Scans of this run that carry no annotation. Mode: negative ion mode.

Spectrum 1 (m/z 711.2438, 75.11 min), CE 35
241.0645; 42
255.2444; 37
256.1297; 112
270.0298; 51
279.1652; 206
280.2509; 225
447.3718; 42
448.2990; 53
503.2656; 141
517.2497; 62
521.4166; 50
535.1945; 1000
536.1544; 71
549.2125; 37

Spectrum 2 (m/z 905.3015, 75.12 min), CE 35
353.1355; 30
409.3341; 27
476.4109; 28
531.6092; 52
680.6331; 21
712.4304; 21
837.6261; 28
861.8222; 24
876.1111; 568
885.8917; 29
888.2155; 1000

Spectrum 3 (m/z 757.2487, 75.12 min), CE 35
380.1335; 745
383.2015; 456
531.2230; 575
532.0676; 896
548.6028; 385
564.1284; 440
581.6418; 745
582.3162; 819
640.1096; 385
648.1381; 456
708.2550; 399
712.6728; 427
714.5170; 573
739.9786; 1000

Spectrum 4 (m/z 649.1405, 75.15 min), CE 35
446.1938; 21
546.1984; 28
559.2695; 22
576.1733; 26
589.8106; 35
603.6096; 39
604.3962; 24
606.2892; 1000
628.0460; 21
632.0091; 24

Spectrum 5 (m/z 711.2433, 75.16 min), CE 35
241.1139; 49
256.1299; 64
270.1541; 40
279.2672; 151
280.3382; 171
309.2346; 27
448.3130; 36
503.1770; 79
517.1566; 36
521.2840; 40
535.2429; 1000
535.9913; 32
549.3216; 32

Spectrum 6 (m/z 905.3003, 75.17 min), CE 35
410.0157; 24
875.0951; 28
876.2037; 445
885.8265; 49
888.1990; 1000

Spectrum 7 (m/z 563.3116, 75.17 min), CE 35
269.0811; 1000
270.0995; 28
311.0701; 43
431.1215; 174
443.1750; 42
503.2196; 550

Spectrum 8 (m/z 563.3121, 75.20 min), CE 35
269.0300; 1000
270.1554; 34
277.3046; 25
311.0502; 34
431.1683; 214
443.2589; 33
503.3812; 788

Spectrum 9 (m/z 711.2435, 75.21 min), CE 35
241.0826; 64
255.1875; 39
256.1146; 161
279.0976; 74
280.3497; 54
459.4913; 40
503.2200; 199
504.1853; 153
518.3191; 45
521.6146; 137
535.2664; 1000
536.2126; 766
550.3078; 98
702.3613; 52

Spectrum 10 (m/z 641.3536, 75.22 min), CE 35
211.2216; 49
388.4199; 50
448.1419; 23
598.3905; 56
606.4885; 34
624.3843; 1000

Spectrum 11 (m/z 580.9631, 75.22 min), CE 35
281.1406; 741
318.7823; 417
330.9911; 1000
381.0093; 923
431.0406; 381
517.7109; 283
523.4052; 266
525.1589; 238
528.5756; 228
535.2474; 448
536.5842; 189
537.7658; 263
547.1576; 225
562.9855; 892

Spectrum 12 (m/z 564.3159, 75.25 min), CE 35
269.0632; 422
270.1755; 555
271.0828; 28
414.2410; 22
431.2428; 62
432.2320; 166
444.2117; 29
503.3815; 581
504.3057; 1000

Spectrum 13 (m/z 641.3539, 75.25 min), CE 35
211.1847; 40
212.2061; 25
387.1735; 29
532.1199; 29
541.8202; 26
596.4782; 20
598.3996; 40
624.3000; 1000

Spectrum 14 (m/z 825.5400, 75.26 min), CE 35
541.7587; 21
738.2025; 22
766.5450; 1000
780.1799; 51

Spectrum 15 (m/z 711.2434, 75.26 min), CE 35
241.1012; 57
255.0321; 58
255.9819; 115
279.2279; 48
281.3473; 48
459.0035; 44
503.1891; 117
535.3074; 1000
536.3705; 641
549.2755; 77
550.2615; 85
649.3609; 50
668.3068; 75
693.9318; 94

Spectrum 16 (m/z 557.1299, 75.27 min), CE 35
318.1147; 21
349.1241; 61
435.2159; 21
471.1054; 41
497.3834; 24
513.1962; 1000
529.4228; 29

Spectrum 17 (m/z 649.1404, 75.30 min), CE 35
605.1909; 1000

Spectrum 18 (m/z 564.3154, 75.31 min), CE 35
269.0525; 316
270.1532; 290
431.0321; 41
432.2157; 75
444.2449; 24
503.2358; 622
504.2643; 1000

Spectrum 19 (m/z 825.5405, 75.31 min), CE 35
496.1647; 25
762.9637; 27
765.6132; 61
766.5065; 1000
779.9175; 44
781.7083; 27
790.6806; 22
794.2483; 48

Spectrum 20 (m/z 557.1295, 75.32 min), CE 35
215.0134; 21
453.4789; 21
471.1145; 31
510.5353; 43
513.2266; 1000
521.3895; 46
539.5035; 31

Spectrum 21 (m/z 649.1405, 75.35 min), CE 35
605.1995; 1000

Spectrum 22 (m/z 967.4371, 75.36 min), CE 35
394.2469; 70
412.2639; 58
460.2855; 51
647.3393; 62
736.4194; 114
778.4627; 79
822.3834; 329
840.4194; 62
848.4100; 205
862.6527; 52
880.3449; 279
906.5096; 498
924.3867; 700
950.3705; 1000

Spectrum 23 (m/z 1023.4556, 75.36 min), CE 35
817.4884; 24
845.4841; 26
847.4005; 24
861.4397; 49
863.3452; 38
877.4153; 394
887.4398; 74
901.5066; 27
905.4113; 1000
907.4240; 103
919.5297; 42
961.3083; 26
979.6100; 43
1005.4996; 258

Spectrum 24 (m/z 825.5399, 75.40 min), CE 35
765.3633; 1000
766.0845; 23
789.4125; 32
793.1863; 23

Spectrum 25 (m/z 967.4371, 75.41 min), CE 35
393.3024; 57
394.4297; 64
411.2324; 79
717.2486; 53
806.2416; 142
822.4678; 198
840.3936; 145
848.4966; 115
880.4832; 116
906.3356; 489
923.6908; 80
924.4771; 862
932.3339; 62
950.3853; 1000

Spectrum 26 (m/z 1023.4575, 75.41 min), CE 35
843.5356; 21
845.3356; 25
847.5460; 62
861.2882; 53
863.4934; 37
877.4584; 491
887.4846; 98
905.3352; 1000
907.4000; 37
919.5203; 67
933.4264; 25
979.0889; 27
1005.3611; 199

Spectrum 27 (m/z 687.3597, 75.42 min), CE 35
339.1356; 350
405.3468; 388
481.3724; 242
485.3762; 262
563.2790; 229
567.0098; 252
623.9749; 309
641.5812; 388
643.0375; 1000
643.9517; 443
647.3006; 633
667.5355; 515
669.1631; 284
677.8994; 750

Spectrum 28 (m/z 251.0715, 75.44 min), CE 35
148.9468; 201
167.1512; 78
174.9965; 116
180.1786; 87
191.0873; 125
206.1983; 82
208.2339; 270
208.9504; 256
221.9768; 908
223.0746; 1000
224.1194; 131
231.9756; 90
233.1491; 137

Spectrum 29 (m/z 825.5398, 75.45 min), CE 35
277.1848; 22
764.8721; 99
765.5660; 1000
779.3289; 47
793.1338; 27
807.5000; 21

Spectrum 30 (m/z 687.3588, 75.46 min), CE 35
255.2649; 173
281.1856; 143
417.3906; 253
453.0749; 136
507.3785; 212
593.3940; 152
625.1168; 134
626.5377; 372
643.1609; 1000
645.1453; 167
652.6266; 199
661.5523; 211
664.4744; 355
669.3094; 346

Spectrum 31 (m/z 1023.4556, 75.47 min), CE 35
702.4551; 31
788.3689; 29
848.3154; 58
850.1907; 28
877.3215; 55
878.4911; 458
888.3962; 100
890.6190; 30
906.2478; 1000
907.7819; 69
908.5753; 43
920.2769; 136
980.3885; 91
1006.4286; 205

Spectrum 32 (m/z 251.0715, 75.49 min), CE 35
149.0908; 107
166.8798; 66
177.0260; 80
179.0641; 89
193.1961; 62
195.1883; 88
204.9979; 81
206.1702; 189
207.0723; 1000
208.1321; 533
209.1890; 207
222.2426; 546
223.0487; 737
233.1570; 179

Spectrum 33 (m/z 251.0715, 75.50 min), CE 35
98.0127; 61
122.0841; 83
149.0880; 89
151.0587; 320
167.1088; 60
175.0357; 53
179.8903; 83
181.1708; 102
195.9732; 82
206.1476; 49
208.1466; 1000
209.0889; 482
223.1950; 719
224.0984; 315

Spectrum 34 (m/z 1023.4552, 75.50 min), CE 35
848.2742; 52
862.4608; 70
878.3223; 634
888.3502; 77
890.2983; 54
905.8215; 265
906.4380; 1000
907.4080; 51
908.3778; 55
918.2843; 29
920.5052; 174
964.6199; 40
980.2734; 31
1006.3727; 151

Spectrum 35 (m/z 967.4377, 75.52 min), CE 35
309.2906; 139
311.2817; 234
363.2680; 94
479.3250; 112
719.3264; 110
779.6531; 121
823.5659; 264
840.4114; 95
849.5216; 158
863.3555; 149
881.4981; 190
907.4962; 321
925.2097; 798
951.5016; 1000

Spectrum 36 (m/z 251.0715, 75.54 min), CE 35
149.0833; 78
150.0973; 57
151.1075; 345
177.9218; 43
180.2250; 170
207.1957; 217
208.1881; 1000
209.0325; 200
222.1292; 126
223.1462; 817
224.1662; 542
232.8998; 142
236.0696; 110

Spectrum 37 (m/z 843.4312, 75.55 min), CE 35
249.2088; 401
265.2588; 459
281.0273; 146
292.9827; 198
713.3986; 254
733.6060; 406
759.4359; 842
767.3014; 451
777.3793; 787
783.3123; 219
793.3656; 748
799.0328; 171
811.2026; 1000
825.1986; 439

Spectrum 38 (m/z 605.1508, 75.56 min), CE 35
255.1327; 96
269.1294; 752
270.1253; 578
271.1994; 327
457.3275; 108
473.4462; 127
474.2468; 73
475.2618; 480
545.3094; 87
547.1823; 590
563.3470; 88
564.5153; 218
565.2285; 1000
588.4044; 83

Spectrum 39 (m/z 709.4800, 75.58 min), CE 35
249.2385; 28
279.2384; 1000
447.4706; 60
448.3652; 88
479.6681; 50
503.3267; 33
535.3458; 365
587.5483; 28
642.7730; 32
663.3514; 36
664.5511; 58
670.5122; 51
691.8110; 62
693.6057; 51

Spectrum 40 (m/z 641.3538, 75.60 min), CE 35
211.1754; 33
387.3336; 34
447.1668; 25
597.3274; 31
623.3557; 1000

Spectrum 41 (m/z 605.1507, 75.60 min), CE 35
269.0706; 937
270.0961; 917
311.0997; 53
312.3322; 33
443.2079; 62
444.2227; 66
456.2305; 47
473.3484; 163
474.1454; 420
545.4222; 115
546.1956; 475
563.3498; 175
564.1123; 1000
588.1558; 41

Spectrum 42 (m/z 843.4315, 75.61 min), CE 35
249.3071; 178
265.2732; 234
535.3196; 144
563.3254; 170
593.4223; 226
611.3620; 160
759.5260; 646
767.1889; 326
776.7593; 152
777.3941; 930
793.3357; 152
799.1860; 279
811.2031; 1000
825.2852; 235

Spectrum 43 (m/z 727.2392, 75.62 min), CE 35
206.9632; 80
297.0552; 76
353.1334; 115
371.1592; 71
395.2238; 99
457.2501; 108
501.1996; 1000
503.4424; 106
515.2346; 102
519.1675; 153
551.2282; 865
682.6936; 106
683.5007; 108
708.8420; 185

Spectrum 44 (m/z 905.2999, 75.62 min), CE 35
353.0902; 26
533.1503; 26
661.0975; 68
727.4686; 25
729.1351; 27
769.2924; 31
775.7533; 35
844.7592; 30
845.5577; 29
861.7616; 38
869.1723; 35
875.0959; 460
885.2072; 45
887.1827; 1000

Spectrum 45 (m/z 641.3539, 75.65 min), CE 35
211.2185; 28
387.3746; 35
447.1854; 21
623.2758; 1000

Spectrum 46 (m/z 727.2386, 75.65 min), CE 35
309.2333; 64
341.2228; 91
353.0622; 127
371.1623; 121
395.2480; 134
457.0829; 64
501.2530; 867
515.2883; 118
519.2676; 223
533.5134; 110
537.3022; 92
551.2775; 1000
683.1357; 149
709.1790; 124

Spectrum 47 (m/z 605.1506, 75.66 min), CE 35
269.0764; 864
270.1330; 790
311.1821; 25
312.2466; 56
443.1322; 32
444.1273; 61
473.1320; 121
474.1915; 360
545.1541; 65
546.2587; 546
563.1015; 115
564.1517; 1000

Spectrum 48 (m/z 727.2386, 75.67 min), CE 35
353.2130; 89
371.2050; 112
395.1788; 183
457.2713; 71
501.2012; 1000
502.2199; 255
519.2380; 147
533.1860; 99
537.2879; 166
551.2286; 693
552.2623; 281
683.2333; 124
709.1284; 111
710.1078; 101

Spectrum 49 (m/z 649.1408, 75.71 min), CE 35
411.2932; 36
413.3130; 25
518.5273; 26
554.2391; 26
587.3510; 39
603.6276; 32
604.4312; 32
606.2536; 1000
613.4390; 29
618.5309; 25
628.5965; 41
631.4185; 78
632.1594; 50

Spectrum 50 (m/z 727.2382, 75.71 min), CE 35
341.0866; 152
342.1984; 127
501.1985; 474
502.2513; 1000
503.2236; 490
520.2821; 290
538.2382; 184
551.1642; 144
552.1812; 750
553.1865; 494
683.0283; 146
683.8923; 206
710.2722; 175
711.3320; 164

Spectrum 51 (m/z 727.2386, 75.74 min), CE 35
372.1437; 129
395.1088; 127
396.0856; 117
501.2278; 491
502.1731; 1000
503.1425; 531
519.2524; 112
520.2782; 228
534.2451; 145
551.2513; 284
552.2028; 804
553.2661; 427
710.0486; 176
711.1915; 218

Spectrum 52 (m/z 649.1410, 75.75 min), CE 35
314.3546; 22
416.2096; 38
477.9144; 25
550.4324; 21
562.3924; 36
589.4171; 120
603.9237; 81
605.2098; 75
606.2735; 1000
612.2523; 21
613.1358; 33
622.3668; 52
632.2044; 64
635.2857; 51

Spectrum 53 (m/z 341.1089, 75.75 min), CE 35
112.9356; 225
118.9000; 193
130.9568; 65
143.0228; 204
149.1559; 64
160.9725; 227
178.9774; 1000
183.0585; 96
279.2552; 130
295.2118; 125
297.3141; 313
322.0185; 135
323.1923; 979
325.2787; 138

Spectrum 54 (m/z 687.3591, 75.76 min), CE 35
434.0426; 205
485.3940; 255
581.0280; 302
616.4454; 193
629.3207; 277
642.0632; 368
643.2455; 190
644.2341; 1000
648.4531; 356
650.1766; 224
652.0221; 364
657.1907; 236
665.6790; 283
670.2723; 243

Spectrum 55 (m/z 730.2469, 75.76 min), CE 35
341.2943; 234
373.8989; 387
470.3145; 292
502.4203; 528
503.2527; 705
504.1901; 535
520.1044; 242
540.1014; 315
552.5267; 454
553.3930; 505
554.3375; 1000
581.1950; 186
686.1357; 300
712.2230; 320

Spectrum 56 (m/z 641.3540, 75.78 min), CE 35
211.2331; 55
387.3606; 26
388.2595; 35
448.2260; 28
624.3945; 1000

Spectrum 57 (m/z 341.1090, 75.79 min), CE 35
113.0042; 159
119.0046; 121
130.9937; 101
143.0690; 149
160.9486; 142
179.0253; 1000
255.3065; 63
267.2610; 67
279.2483; 142
281.2334; 57
297.2457; 149
323.3004; 635
325.2727; 187
326.1679; 54

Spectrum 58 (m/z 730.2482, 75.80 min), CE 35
373.1133; 216
501.3329; 279
502.2704; 771
503.2375; 878
504.1447; 816
505.9302; 254
518.1368; 369
521.2383; 316
552.4395; 740
553.3596; 956
554.1992; 1000
686.2441; 280
708.2853; 398
712.4388; 566

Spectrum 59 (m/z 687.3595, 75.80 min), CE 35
442.2512; 185
476.3754; 253
518.6768; 888
603.6679; 285
620.1700; 333
626.4091; 204
627.3517; 287
642.1702; 1000
643.0666; 339
643.9957; 469
646.9008; 307
651.9066; 568
666.5193; 445
670.0939; 805

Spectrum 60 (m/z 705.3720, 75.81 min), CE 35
445.1823; 223
559.5615; 158
619.1815; 162
627.3848; 196
644.5933; 148
647.3572; 281
658.9745; 217
661.2552; 1000
662.1518; 164
669.1529; 275
673.3256; 131
686.5035; 613
687.5452; 411
688.4203; 136

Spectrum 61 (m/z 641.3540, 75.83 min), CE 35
211.1748; 41
212.2311; 28
448.2286; 27
598.1469; 21
624.3948; 1000

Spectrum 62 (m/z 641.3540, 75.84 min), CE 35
211.2096; 24
213.2186; 39
388.2298; 50
389.3876; 30
545.2613; 196
593.2150; 24
597.4567; 72
599.2055; 62
601.3196; 50
623.3018; 29
625.4517; 1000
632.8739; 28

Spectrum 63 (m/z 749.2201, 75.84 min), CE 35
348.1483; 133
353.1910; 234
363.2028; 450
393.1711; 274
408.1508; 176
481.2070; 132
514.7396; 159
515.3508; 671
525.2087; 1000
703.1794; 277
703.7883; 171
705.2840; 506
731.1608; 123
734.1564; 998

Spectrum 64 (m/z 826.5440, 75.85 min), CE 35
728.2282; 29
764.3943; 41
766.3297; 1000
780.0759; 573
781.4750; 55
782.3796; 31
790.4304; 47
795.3109; 21

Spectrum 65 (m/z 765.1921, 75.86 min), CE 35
231.1711; 111
279.2599; 147
378.9364; 158
394.0939; 131
409.1833; 365
497.1915; 137
503.2672; 273
509.1317; 169
515.2347; 375
533.2343; 157
537.2282; 172
541.1195; 1000
721.0349; 377
750.2208; 579

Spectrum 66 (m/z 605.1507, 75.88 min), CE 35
269.0911; 1000
311.1782; 43
443.1890; 46
473.1233; 329
545.2872; 351
563.2225; 703

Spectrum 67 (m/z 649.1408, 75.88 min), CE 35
313.2439; 31
479.8004; 31
489.3414; 24
515.1362; 47
541.2781; 22
581.5345; 32
587.1922; 22
588.2820; 50
589.1646; 37
605.1599; 1000
605.8903; 22
607.3818; 44
613.0413; 70
630.4858; 30

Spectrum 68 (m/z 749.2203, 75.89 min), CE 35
309.1064; 122
353.1008; 216
363.1835; 666
378.0444; 130
393.2391; 230
408.1241; 241
481.1592; 120
515.1589; 717
525.1336; 1000
690.1520; 110
703.5441; 399
705.2369; 560
730.9655; 110
734.0627; 763

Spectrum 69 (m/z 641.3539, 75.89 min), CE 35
387.3859; 29
449.2810; 40
450.9337; 26
513.6888; 24
545.1956; 253
558.4454; 52
583.2149; 25
596.8892; 25
599.3547; 85
601.0629; 36
611.3726; 27
623.3293; 82
624.8619; 145
625.4926; 1000

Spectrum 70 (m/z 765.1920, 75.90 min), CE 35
349.2272; 99
353.3345; 129
379.1173; 219
409.2204; 343
497.1896; 103
503.1391; 175
509.2176; 99
515.2100; 318
537.3736; 178
541.1521; 1000
571.2958; 110
721.0923; 326
746.2315; 118
750.1062; 749

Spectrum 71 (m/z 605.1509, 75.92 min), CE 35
269.0360; 1000
311.1361; 49
443.1339; 58
473.1360; 320
545.1918; 393
563.1463; 760

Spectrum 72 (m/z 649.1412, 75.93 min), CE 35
450.3193; 30
487.3627; 22
588.4188; 63
589.2930; 40
592.9941; 22
605.2684; 1000
606.2158; 21
629.1613; 30

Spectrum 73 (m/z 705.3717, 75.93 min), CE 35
277.2713; 1000
486.4474; 87
513.9041; 91
617.2652; 268
618.9459; 187
620.9487; 74
636.2820; 150
637.7958; 83
647.7124; 83
661.0392; 328
665.8715; 90
668.2637; 123
669.2076; 221
687.6724; 166

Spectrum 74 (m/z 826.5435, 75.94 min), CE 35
279.1586; 30
396.6962; 21
728.1401; 28
735.7433; 31
766.3752; 1000
780.1227; 373
781.1423; 32
790.5562; 57
808.6689; 30

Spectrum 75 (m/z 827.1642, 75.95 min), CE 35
555.4773; 21
762.9190; 26
764.5253; 31
765.7502; 31
766.3912; 656
781.1650; 1000

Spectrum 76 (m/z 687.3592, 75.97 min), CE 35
281.2606; 941
377.4206; 350
471.4886; 257
487.2255; 241
495.2535; 403
524.5472; 314
591.6005; 406
605.5106; 289
619.9028; 439
643.0432; 1000
655.3133; 364
659.0659; 455
666.8947; 248
669.4092; 542

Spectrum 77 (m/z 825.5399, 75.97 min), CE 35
279.2521; 21
727.1679; 36
765.4985; 1000
777.4058; 22
779.1856; 116
781.3312; 37

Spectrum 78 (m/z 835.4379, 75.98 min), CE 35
261.1756; 395
305.2773; 120
323.1373; 1000
347.2140; 24
349.0822; 26
504.5082; 26
541.4146; 89
567.1667; 26
585.2188; 51
603.4675; 24
655.3663; 22
789.2195; 26
790.8995; 29
817.4557; 993

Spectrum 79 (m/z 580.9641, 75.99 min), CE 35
219.0693; 277
266.9689; 282
281.0813; 1000
331.0582; 537
381.2324; 644
432.4433; 338
464.0117; 310
479.4969; 380
493.0174; 290
522.5652; 277
535.0128; 354
537.1425; 547
552.2874; 330
563.4363; 304

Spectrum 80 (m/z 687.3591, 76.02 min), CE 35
303.1836; 195
466.1127; 221
473.0977; 314
481.4724; 200
501.4446; 311
512.9738; 189
536.2929; 259
541.3091; 221
545.2219; 192
551.1070; 198
640.3559; 436
641.2935; 457
643.1177; 1000
669.3345; 386

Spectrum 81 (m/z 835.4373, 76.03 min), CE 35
237.2809; 22
261.1875; 308
305.2248; 199
323.2203; 1000
349.2761; 36
541.2252; 117
585.2412; 94
603.3038; 50
655.4581; 21
817.4026; 861

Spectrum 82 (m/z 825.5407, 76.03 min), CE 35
765.3690; 1000
779.1918; 42
781.1490; 26

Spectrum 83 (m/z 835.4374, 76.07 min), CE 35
261.1663; 366
262.1895; 179
305.2384; 172
306.2385; 79
323.1996; 845
324.3390; 417
541.2312; 45
542.3926; 79
568.3302; 31
603.5633; 29
604.2585; 31
791.5963; 20
817.5657; 167
818.3702; 1000

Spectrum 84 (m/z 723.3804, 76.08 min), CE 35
393.0543; 50
397.0353; 138
477.7311; 22
619.1067; 31
677.1600; 1000
678.9958; 143
687.7054; 20
705.4722; 40

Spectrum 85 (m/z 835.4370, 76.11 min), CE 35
261.2044; 345
262.2284; 143
305.2419; 162
306.3077; 71
323.1932; 1000
324.3228; 371
347.0610; 24
349.2859; 67
541.2391; 72
542.3558; 86
586.2817; 39
817.6285; 276
818.5418; 824

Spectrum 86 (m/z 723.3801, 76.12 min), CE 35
397.3099; 95
437.2247; 27
511.4832; 30
663.6376; 29
676.6043; 55
677.2365; 1000
678.8011; 54
686.4246; 21
704.8345; 35

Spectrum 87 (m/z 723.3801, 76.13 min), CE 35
393.3719; 31
394.4145; 69
396.9216; 34
496.0713; 32
566.3278; 34
584.6325; 59
641.0497; 53
661.4638; 35
671.7827; 46
677.6182; 157
678.2423; 1000
683.6699; 115
700.9910; 52
705.8979; 46

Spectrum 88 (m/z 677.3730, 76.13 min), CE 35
235.0037; 27
287.1036; 61
305.2286; 36
397.1010; 1000
415.2421; 403
557.6672; 21
613.7319; 35
619.5589; 22
623.4238; 410
633.4785; 31
635.4288; 28
641.1365; 110
656.9891; 26
659.4355; 30

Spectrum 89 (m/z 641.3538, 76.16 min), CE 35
211.1618; 39
387.3944; 35
447.2755; 34
597.3373; 20
623.3118; 1000

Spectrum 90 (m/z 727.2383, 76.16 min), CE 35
341.2038; 90
353.1977; 114
371.0809; 112
395.1715; 131
457.3033; 97
501.1483; 787
515.1882; 90
519.2588; 180
533.2360; 97
537.2682; 184
551.1632; 1000
680.2876; 94
683.3235; 193
709.1795; 138

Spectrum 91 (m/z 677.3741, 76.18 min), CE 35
235.0342; 74
253.2634; 27
279.3233; 21
287.1271; 40
305.2031; 88
397.1266; 1000
415.3041; 355
613.0660; 26
623.4354; 147
631.0999; 26
641.0627; 56

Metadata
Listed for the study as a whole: Petroselinum crispum, blank sample
Mass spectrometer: LTQ-FT (Thermo Fisher Scientific)
This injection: cultivar: Paramount; organism: Petroselinum crispum; treatment: greenhouse grown, 15N labeled; tissue: shoot
Data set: LC-MS analysis of parsley
Repository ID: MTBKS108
